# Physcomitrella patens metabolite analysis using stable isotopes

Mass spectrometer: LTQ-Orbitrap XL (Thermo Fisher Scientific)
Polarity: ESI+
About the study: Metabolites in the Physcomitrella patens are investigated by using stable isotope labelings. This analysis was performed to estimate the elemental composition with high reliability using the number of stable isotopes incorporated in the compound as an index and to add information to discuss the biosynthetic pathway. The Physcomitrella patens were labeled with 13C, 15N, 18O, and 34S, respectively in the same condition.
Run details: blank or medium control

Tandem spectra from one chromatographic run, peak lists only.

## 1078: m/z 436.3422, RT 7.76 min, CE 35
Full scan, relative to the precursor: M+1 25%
strong (>30%): 391.022

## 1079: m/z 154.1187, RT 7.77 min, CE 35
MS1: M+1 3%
strong (>30%): 136.095 110.096
medium (5-30%): 126.138 96.113 90.986 114.143 145.065 134.053
weak (<5%): 148.068

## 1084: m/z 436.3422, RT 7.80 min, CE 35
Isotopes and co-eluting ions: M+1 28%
strong (>30%): 391.148
medium (5-30%): 390.424

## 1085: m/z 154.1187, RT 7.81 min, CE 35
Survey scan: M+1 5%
strong (>30%): 135.981 112.993 110.064
medium (5-30%): 126.018 92.053 114.064 94.061 90.916 111.847
weak (<5%): 110.990 137.129 133.959 97.981

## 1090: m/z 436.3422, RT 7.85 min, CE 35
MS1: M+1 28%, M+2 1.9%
strong (>30%): 390.992

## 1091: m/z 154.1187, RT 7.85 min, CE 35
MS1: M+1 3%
strong (>30%): 135.990 113.082 110.072
medium (5-30%): 126.056 93.055 111.037 96.081 112.058 71.005 91.998
weak (<5%): 134.111 108.092 113.943 74.028

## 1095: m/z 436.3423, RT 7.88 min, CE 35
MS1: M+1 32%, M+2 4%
strong (>30%): 391.156
medium (5-30%): 390.442

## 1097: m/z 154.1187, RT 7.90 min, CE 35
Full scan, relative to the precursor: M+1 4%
strong (>30%): 112.895 136.047 110.044
medium (5-30%): 71.091 95.090 108.985 57.027 96.134 90.875 126.105 113.982 136.890 111.027 134.088
weak (<5%): 93.077 94.046 69.018

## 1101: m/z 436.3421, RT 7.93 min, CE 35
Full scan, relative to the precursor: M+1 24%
strong (>30%): 390.969
medium (5-30%): 390.300

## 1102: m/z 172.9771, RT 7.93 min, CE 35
strong (>30%): 142.920 126.931
medium (5-30%): 132.008 129.000 155.048
weak (<5%): 145.145

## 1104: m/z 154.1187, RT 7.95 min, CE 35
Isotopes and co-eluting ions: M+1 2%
strong (>30%): 136.107 112.943 110.006
medium (5-30%): 126.020 71.079 96.036 113.999 109.124 108.049 68.977 56.986 90.959 92.033 110.906
weak (<5%): 137.175 95.088 97.964

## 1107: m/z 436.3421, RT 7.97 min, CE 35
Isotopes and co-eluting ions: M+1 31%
strong (>30%): 390.968
weak (<5%): 278.942

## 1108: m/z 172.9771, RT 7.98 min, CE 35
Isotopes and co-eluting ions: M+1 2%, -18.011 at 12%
strong (>30%): 126.963 142.919
medium (5-30%): 132.023 145.077 155.063 129.040
weak (<5%): 114.083

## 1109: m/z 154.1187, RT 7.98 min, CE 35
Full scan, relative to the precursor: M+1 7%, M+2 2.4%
strong (>30%): 136.031 112.959 110.043
medium (5-30%): 133.863 126.011 141.989 137.128 92.032
weak (<5%): 56.982 111.043 114.035 68.929 84.046 125.035 90.921

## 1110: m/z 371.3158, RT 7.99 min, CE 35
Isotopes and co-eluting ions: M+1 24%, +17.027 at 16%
strong (>30%): 258.920 128.989 355.188 147.048 240.820
medium (5-30%): 330.066 111.023 353.059 325.159
weak (<5%): 354.105

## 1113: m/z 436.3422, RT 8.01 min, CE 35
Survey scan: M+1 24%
strong (>30%): 391.044

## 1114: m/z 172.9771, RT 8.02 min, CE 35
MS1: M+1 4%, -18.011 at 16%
strong (>30%): 126.918 142.981
medium (5-30%): 132.090 155.039 145.146 129.081 131.059
weak (<5%): 114.032

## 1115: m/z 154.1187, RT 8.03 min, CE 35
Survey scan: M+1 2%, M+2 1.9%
strong (>30%): 136.088 112.994 109.992 70.994
medium (5-30%): 126.093 133.973 111.096 94.133 91.098 114.026 124.920 108.137 97.993 68.973 127.082 93.100 57.088 142.941
weak (<5%): 132.876 138.031 128.033 139.053

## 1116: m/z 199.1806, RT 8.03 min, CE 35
strong (>30%): 74.035 181.052 158.077 100.070
medium (5-30%): 117.051 153.126
weak (<5%): 178.189 121.108 187.008 155.068

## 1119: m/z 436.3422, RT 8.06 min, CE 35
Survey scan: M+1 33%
strong (>30%): 390.974

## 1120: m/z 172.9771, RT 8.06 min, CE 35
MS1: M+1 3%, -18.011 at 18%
strong (>30%): 126.926 143.017 132.014
medium (5-30%): 155.053 145.143 129.092
weak (<5%): 131.030 96.911

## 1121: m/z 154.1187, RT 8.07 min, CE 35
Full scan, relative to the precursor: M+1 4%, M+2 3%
strong (>30%): 136.107 113.090 110.062
medium (5-30%): 70.991 125.881 91.056 136.955 95.049 140.101 93.980 114.045
weak (<5%): 145.171 109.021 98.134 82.889

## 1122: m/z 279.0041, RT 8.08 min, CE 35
strong (>30%): 204.985 237.950
medium (5-30%): 149.187 260.749 201.190 167.114 221.087 193.088
weak (<5%): 235.286 233.112 219.072 237.171 255.869 263.195 253.111

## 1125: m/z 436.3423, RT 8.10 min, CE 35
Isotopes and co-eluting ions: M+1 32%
strong (>30%): 390.982
medium (5-30%): 390.342
weak (<5%): 417.758

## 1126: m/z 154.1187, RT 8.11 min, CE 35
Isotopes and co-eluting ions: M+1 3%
strong (>30%): 136.148 113.138 110.140
medium (5-30%): 96.041 71.068 126.068 95.130 110.975
weak (<5%): 97.073 94.127

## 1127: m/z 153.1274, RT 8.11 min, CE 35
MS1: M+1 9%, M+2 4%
strong (>30%): 135.158 109.035
medium (5-30%): 125.097 93.127 112.076
weak (<5%): 126.032

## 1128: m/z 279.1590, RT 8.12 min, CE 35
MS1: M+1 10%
strong (>30%): 204.980 237.849
medium (5-30%): 149.062 260.936 167.023 201.105 235.131
weak (<5%): 243.132 263.964

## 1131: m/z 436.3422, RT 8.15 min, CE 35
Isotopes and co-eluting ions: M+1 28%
strong (>30%): 390.920

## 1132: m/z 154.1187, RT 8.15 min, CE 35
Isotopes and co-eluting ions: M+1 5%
strong (>30%): 136.072 110.063 112.984
medium (5-30%): 71.036 96.097 126.071 90.900 93.986 108.996 95.107 114.099 108.045
weak (<5%): 137.165 57.043 134.160 69.059 141.909

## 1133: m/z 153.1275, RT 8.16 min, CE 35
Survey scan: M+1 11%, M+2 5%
strong (>30%): 135.058 109.055 95.054
medium (5-30%): 125.040 93.080 97.126 112.100
weak (<5%): 81.017
